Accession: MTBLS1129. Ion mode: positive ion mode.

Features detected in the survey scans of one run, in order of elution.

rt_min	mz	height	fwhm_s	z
4.03	841.174	4.5e3	2	-
4.03	139.017	6.9e3	128	-
4.03	126.989	5.4e3	6	-
4.03	907.451	5.0e3	2	-
4.03	907.200	4.6e3	2	-
4.05	414.337	6.2e3	2	-
4.05	805.448	5.6e3	3	-
4.05	805.192	5.3e3	2	2
4.13	296.116	1.0e4	2	-
4.13	299.110	7.8e3	3	-
4.14	782.561	5.7e3	11	-
4.15	991.112	5.7e3	3	1
4.18	375.232	6.2e3	3	-
4.19	126.989	4.9e3	2	-
4.20	213.146	8.5e3	3	-
4.20	236.999	6.3e3	11	-
4.21	357.137	5.0e3	3	-
4.21	261.110	6.8e3	3	-
4.22	471.184	2.3e4	3	-
4.23	226.178	6.2e3	3	-
4.23	266.170	5.7e3	2	-
4.27	439.161	7.9e3	4	-
4.27	88.022	9.6e3	3	-
4.27	434.158	7.0e3	2	-
4.27	401.178	6.8e3	2	-
4.27	435.381	6.4e3	3	-
4.28	470.136	2.1e4	2	1
4.28	479.141	3.3e4	4	1
4.28	202.216	1.1e4	2	-
4.30	290.074	1.1e4	5	-
4.31	526.259	5.1e3	2	-
4.33	232.927	7.3e3	5	-
4.33	236.999	6.1e3	3	-
4.34	918.398	5.5e3	3	-
4.35	199.182	3.5e4	2	1
4.35	262.239	1.4e4	3	-
4.35	221.163	4.7e3	2	-
4.35	237.002	6.1e3	3	-
4.35	218.151	5.2e3	6	-
4.37	782.616	5.5e3	2	2
4.38	412.283	7.9e3	2	1
4.38	430.292	5.7e3	2	1
4.38	252.636	4.7e3	2	-
4.38	244.225	4.5e3	2	-
4.39	236.999	6.0e3	6	-
4.40	208.944	7.1e3	166	-
4.41	216.098	5.5e3	1	-
4.45	272.933	9.0e3	15	-
4.47	901.705	6.3e3	3	-
4.47	901.965	5.1e3	4	-
4.47	901.834	6.2e3	3	-
4.47	901.581	4.5e3	4	2
4.48	237.002	5.6e3	3	-
4.49	177.953	5.6e3	13	-
4.51	90.526	4.6e3	7	-
4.51	241.977	2.3e4	1	-
4.51	316.052	1.7e4	1	-
4.51	188.917	1.4e4	2	-
4.51	318.876	1.4e4	2	-
4.51	101.950	1.2e4	72	-
4.51	273.953	8.5e3	16	-
4.51	100.110	6.4e3	1	-
4.54	206.065	7.0e3	3	-
4.54	181.121	4.6e3	3	-
4.54	126.990	5.7e3	18	-
4.55	272.933	9.3e3	11	-
4.56	557.217	8.9e3	3	-
4.56	558.226	6.8e3	2	1
4.56	104.009	4.5e3	93	-
4.57	218.151	6.1e3	22	-
4.60	287.173	7.9e3	2	1
4.61	165.046	7.3e3	140	-
4.62	367.137	7.6e3	3	1
4.63	250.177	1.3e4	6	1
4.64	255.942	1.3e4	9	-
4.64	177.951	5.3e3	23	-
4.65	255.945	1.2e4	8	-
4.66	143.997	3.5e4	60	-
4.67	301.073	5.1e3	69	-
4.69	130.967	3.2e4	119	-
4.70	271.188	1.1e4	3	-
4.71	247.176	5.8e3	3	-
4.71	782.561	5.7e3	6	-
4.72	259.120	9.1e3	3	-
4.73	292.153	1.9e4	3	1
4.73	260.169	1.7e4	2	-
4.73	277.134	4.3e3	2	-
4.73	583.259	5.3e3	2	-
4.74	292.150	1.6e4	3	1
4.74	236.999	6.2e3	10	-
4.75	156.041	9.9e3	261	-
4.76	147.035	5.4e3	105	-
4.76	272.933	9.4e3	4	-
4.77	359.287	4.5e3	3	-
4.77	219.899	4.5e3	10	-
4.78	260.166	2.4e4	3	-
4.79	260.169	2.3e4	3	-
4.79	126.993	5.7e3	10	-
4.81	218.148	5.2e3	4	-
4.82	272.936	9.5e3	3	-
4.83	129.979	4.6e3	234	-
4.83	353.155	1.3e4	3	-
4.83	255.942	1.2e4	2	-
4.84	239.966	1.0e4	96	-
4.86	365.275	6.0e3	3	-
4.89	274.442	2.6e4	2	-
4.89	126.994	5.7e3	3	-
4.91	414.299	1.1e4	3	1
4.92	255.945	1.3e4	10	-
4.92	255.942	1.3e4	5	-
4.95	282.903	4.6e3	12	-
4.97	344.219	1.0e4	3	-
4.97	147.034	4.5e3	1	-
4.97	288.287	1.1e4	2	-
4.98	385.304	6.0e3	2	1
4.98	245.077	8.6e3	3	-
4.98	237.002	5.3e3	2	-
5.00	440.279	5.0e3	2	1
5.01	88.951	2.7e4	1	-
5.01	241.977	2.3e4	1	-
5.01	316.052	1.6e4	1	-
5.01	318.876	1.6e4	1	-
5.01	151.035	1.1e4	84	-
5.01	280.093	9.8e3	2	-
5.01	100.111	8.6e3	2	-
5.02	167.012	1.9e4	219	-
5.02	255.945	1.5e4	5	-
5.02	272.933	9.9e3	13	-
5.02	254.249	7.7e3	3	-
5.02	414.299	6.6e3	3	1
5.02	254.246	7.4e3	3	-
5.02	147.038	4.9e3	5	-
5.03	158.961	1.2e4	161	-
5.03	82.014	7.9e3	261	-
5.07	112.978	1.4e4	261	-
5.07	185.114	7.9e3	98	-
5.07	123.040	1.5e4	262	-
5.07	103.956	4.6e3	20	-
5.09	218.151	6.4e3	41	-
5.11	318.104	1.6e4	4	1
5.11	495.223	5.5e3	3	1
5.12	126.990	6.2e3	16	-
5.14	254.249	1.5e4	3	-
5.14	272.933	9.2e3	5	-
5.14	214.251	1.3e4	3	-
5.15	255.945	1.3e4	6	-
5.15	236.999	5.8e3	7	-
5.16	255.942	1.3e4	8	-
5.16	239.966	9.4e3	54	-
5.16	348.989	8.0e3	4	-
5.16	177.952	5.4e3	19	-
5.16	256.954	4.5e3	22	-
5.16	327.009	4.3e3	4	-
5.17	272.936	8.7e3	2	-
5.17	350.988	7.2e3	4	1
5.17	274.182	8.5e3	3	-
5.17	388.305	6.5e3	3	1
5.18	237.002	5.8e3	4	-
5.19	184.002	1.5e4	250	-
5.19	327.178	1.1e4	3	1
5.19	256.299	6.6e3	3	-
5.19	419.241	5.1e3	3	-
5.19	282.907	4.5e3	4	-
5.20	288.287	5.0e3	3	-
5.21	230.249	3.1e4	1	1
5.21	147.039	4.6e3	3	-
5.21	282.903	4.5e3	3	-
5.21	466.289	4.3e3	3	1
5.21	228.270	5.9e3	3	-
5.22	344.279	1.4e4	2	1
5.22	215.093	6.4e3	44	-
5.24	272.933	9.9e3	15	-
5.24	126.993	5.7e3	5	-
5.25	126.990	5.7e3	21	-
5.28	839.263	7.8e3	3	1
5.28	238.216	7.3e3	3	-
5.28	847.050	6.9e3	3	1
5.28	847.257	5.6e3	3	-
5.28	846.843	4.9e3	2	1
5.28	839.666	9.2e3	3	-
5.28	839.867	7.3e3	3	-
5.28	238.219	6.4e3	3	-
5.31	165.046	6.9e3	26	-
5.32	280.263	2.4e4	3	1
5.33	134.117	6.6e3	220	-
5.34	324.235	1.6e4	3	1
5.35	272.936	8.9e3	3	-
5.35	168.029	5.5e3	3	-
5.35	282.907	4.3e3	4	-
5.38	236.999	5.6e3	7	-
5.39	177.951	4.6e3	12	-
5.40	255.945	1.3e4	9	-
5.40	369.351	4.8e3	4	-
5.41	437.192	2.4e4	3	1
5.42	415.209	7.9e3	3	-
5.42	453.165	7.3e3	3	1
5.42	268.264	7.5e3	2	-
5.43	429.367	2.5e4	3	1
5.44	346.197	1.8e4	3	1
5.44	255.945	1.2e4	4	-
5.45	159.077	1.4e4	3	-
5.45	325.138	1.4e4	3	-
5.45	459.633	1.1e4	2	-
5.45	482.322	1.0e4	3	-
5.45	521.215	8.2e3	3	1
5.45	475.444	4.8e3	3	-
5.45	538.206	4.7e3	2	1
5.45	307.127	1.3e4	3	1
5.45	238.614	1.2e4	3	-
5.45	232.927	6.5e3	2	-
5.47	285.241	6.6e3	2	-
5.47	426.264	6.0e3	3	1
5.47	301.131	5.1e3	2	-
5.47	370.295	1.1e4	3	-
5.47	395.327	4.4e3	2	-
5.49	337.233	6.4e3	6	-
5.50	253.633	1.4e4	3	-
5.50	293.207	6.4e3	5	1
5.50	104.106	1.2e4	3	-
5.50	225.090	9.5e3	3	-
5.50	490.290	7.6e3	3	1
5.51	457.229	9.6e3	3	-
5.51	272.933	8.6e3	3	-
5.51	73.532	5.0e3	128	-
5.51	298.042	3.2e4	1	-
5.51	362.886	2.4e4	2	-
5.51	88.951	2.3e4	2	-
5.51	318.876	1.3e4	2	-
5.51	188.918	1.3e4	2	-
5.51	77.037	4.7e3	2	-
5.52	318.300	3.2e4	3	1
5.52	255.942	1.3e4	3	-
5.52	539.207	1.3e4	3	1
5.52	126.994	6.0e3	8	-
5.52	258.278	5.5e3	3	-
5.53	231.907	7.0e3	15	-
5.54	531.267	7.6e3	3	1
5.54	459.376	7.6e3	3	-
5.55	236.999	5.5e3	9	-
5.55	147.037	4.3e3	2	-
5.56	256.171	1.0e4	2	-
5.56	272.936	8.7e3	3	-
5.58	455.384	1.0e4	3	1
5.58	218.151	5.3e3	6	-
5.58	126.989	5.2e3	2	-
5.60	408.251	1.5e4	3	1
5.60	448.240	1.4e4	3	-
5.60	464.208	9.7e3	3	1
5.60	421.164	9.5e3	3	1
5.60	232.609	1.6e4	3	2
5.60	285.241	9.6e3	3	-
5.60	147.035	4.8e3	39	-
5.61	241.614	6.5e3	3	2
5.62	262.637	2.2e4	3	-
5.62	382.314	1.7e4	3	1
5.62	175.132	7.8e3	2	-
5.62	282.281	7.2e3	3	-
5.62	304.103	4.8e3	4	-
5.62	552.259	3.8e4	3	1
5.62	295.607	2.1e4	3	2
5.62	468.699	1.0e4	2	-
5.62	450.297	1.0e4	3	-
5.62	487.281	9.4e3	2	2
5.62	177.954	7.2e3	8	-
5.62	396.309	6.1e3	3	1
5.62	431.218	5.0e3	3	-
5.62	536.282	4.9e3	3	1
5.62	304.608	4.4e3	2	-
5.63	569.249	1.2e4	3	1
5.63	287.617	6.9e3	4	-
5.63	506.259	5.8e3	3	1
5.63	275.162	4.7e3	3	-
5.64	263.201	9.7e3	2	-
5.65	476.274	5.6e3	3	1
5.65	311.257	3.1e4	3	1
5.65	255.945	1.1e4	2	-
5.65	447.183	9.5e3	3	-
5.65	474.258	6.6e3	3	1
5.66	350.252	4.7e3	9	1
5.66	245.615	9.8e3	3	-
5.66	519.323	5.0e3	3	1
5.67	518.323	1.9e4	3	1
5.68	516.307	1.0e4	3	1
5.68	266.641	2.9e4	3	-
5.68	578.272	6.4e3	3	1
5.68	308.613	4.4e3	3	2
5.69	542.323	5.4e3	3	-
5.69	325.198	4.7e3	4	-
5.70	231.907	7.0e3	36	-
5.71	300.289	2.9e4	3	1
5.71	284.292	2.6e4	3	1
5.71	322.270	1.3e4	3	1
5.71	266.284	1.2e4	3	-
5.71	264.264	5.1e3	3	-
5.71	241.175	4.5e3	3	-
5.71	255.945	1.1e4	2	-
5.71	252.266	6.5e3	2	1
5.72	272.933	9.5e3	18	-
5.73	149.060	2.1e4	3	1
5.74	290.142	2.0e4	3	1
5.74	126.990	5.4e3	7	-
5.74	416.337	2.7e4	3	1
5.77	237.626	1.1e4	3	-
5.77	410.264	1.0e4	3	1
5.77	242.282	9.0e3	3	-
5.77	254.621	6.1e3	3	-
5.77	273.596	5.8e3	3	-
5.77	553.220	5.8e3	3	-
5.77	471.251	1.3e4	2	2
5.77	491.224	1.2e4	3	-
5.77	429.171	1.1e4	3	1
5.77	470.196	1.0e4	3	-
5.77	431.209	9.1e3	3	-
5.77	452.660	8.5e3	2	-
5.77	264.587	7.2e3	4	2
5.77	287.593	7.1e3	2	2
5.77	273.592	5.7e3	3	-
5.78	280.263	5.9e3	3	-
5.79	492.272	2.0e4	2	2
5.79	532.277	1.2e4	3	1
5.80	258.650	2.0e4	3	2
5.80	457.231	1.1e4	3	1
5.80	601.277	8.9e3	3	1
5.80	317.108	6.9e3	4	2
5.80	516.537	4.6e3	2	-
5.80	511.247	4.6e3	3	2
5.80	494.727	2.3e4	3	-
5.80	513.298	1.6e4	3	2
5.80	275.644	1.6e4	4	2
5.80	595.265	1.5e4	3	1
5.80	476.310	1.1e4	3	-
5.80	300.628	1.1e4	3	-
5.80	494.840	8.9e3	2	-
5.80	562.296	6.0e3	4	1
5.80	478.288	4.5e3	6	-
5.81	308.614	2.4e4	3	2
5.81	304.301	2.0e4	2	-
5.81	304.297	1.9e4	3	-
5.83	482.322	1.4e4	3	-
5.83	256.299	5.6e3	3	1
5.84	277.236	1.4e4	4	1
5.84	322.293	1.2e4	3	1
5.84	236.999	4.7e3	1	-
5.85	255.945	1.1e4	10	-
5.85	366.322	4.8e3	1	-
5.85	343.244	3.5e4	3	1
5.85	321.263	1.8e4	3	-
5.85	325.199	9.1e3	3	1
5.85	272.936	8.3e3	2	-
5.85	605.548	5.1e3	80	-
5.86	302.305	2.6e4	3	1
5.86	511.155	1.4e4	4	1
5.86	527.131	8.6e3	4	1
5.86	284.292	8.1e3	3	-
5.86	527.126	8.0e3	3	1
5.87	415.352	1.3e4	3	1
5.88	478.291	3.2e4	3	1
5.88	272.933	8.0e3	3	-
5.88	258.623	4.5e3	3	-
5.88	337.274	1.5e4	3	-
5.88	355.208	8.0e3	3	1
5.89	473.197	6.3e3	3	-
5.90	502.292	1.9e4	3	1
5.90	361.271	8.4e3	3	1
5.90	503.291	4.7e3	4	-
5.90	321.624	4.3e3	3	-
5.91	279.647	3.3e4	3	2
5.91	542.320	1.2e4	3	1
5.91	272.936	7.3e3	3	-
5.91	604.290	6.2e3	3	1
5.91	568.342	6.1e3	3	1
5.91	442.352	1.8e4	3	1
5.91	236.999	5.3e3	7	-
5.92	544.342	3.2e4	2	1
5.92	255.942	1.1e4	8	-
5.92	291.192	1.1e4	2	-
5.92	291.646	9.4e3	4	2
5.92	126.992	5.5e3	12	-
5.93	291.196	1.2e4	3	-
5.93	165.046	6.1e3	36	-
5.93	440.275	1.4e4	3	-
5.93	225.911	4.3e3	25	-
5.94	185.114	6.6e3	28	-
5.95	369.350	9.8e3	48	-
5.95	272.933	8.6e3	5	-
5.95	261.137	7.4e3	4	-
5.96	260.641	2.6e4	3	2
5.96	566.273	6.2e3	2	1
5.96	125.086	4.7e3	6	-
5.97	526.292	2.8e4	3	1
5.97	215.093	5.6e3	22	-
5.97	151.034	5.9e3	23	-
5.97	301.073	4.8e3	27	-
5.98	504.304	1.2e4	5	1
5.98	303.645	1.9e4	3	2
5.98	302.214	7.9e3	4	1
5.99	457.400	9.9e3	4	-
5.99	313.234	5.7e3	10	-
5.99	524.276	5.6e3	3	-
5.99	177.953	4.9e3	3	-
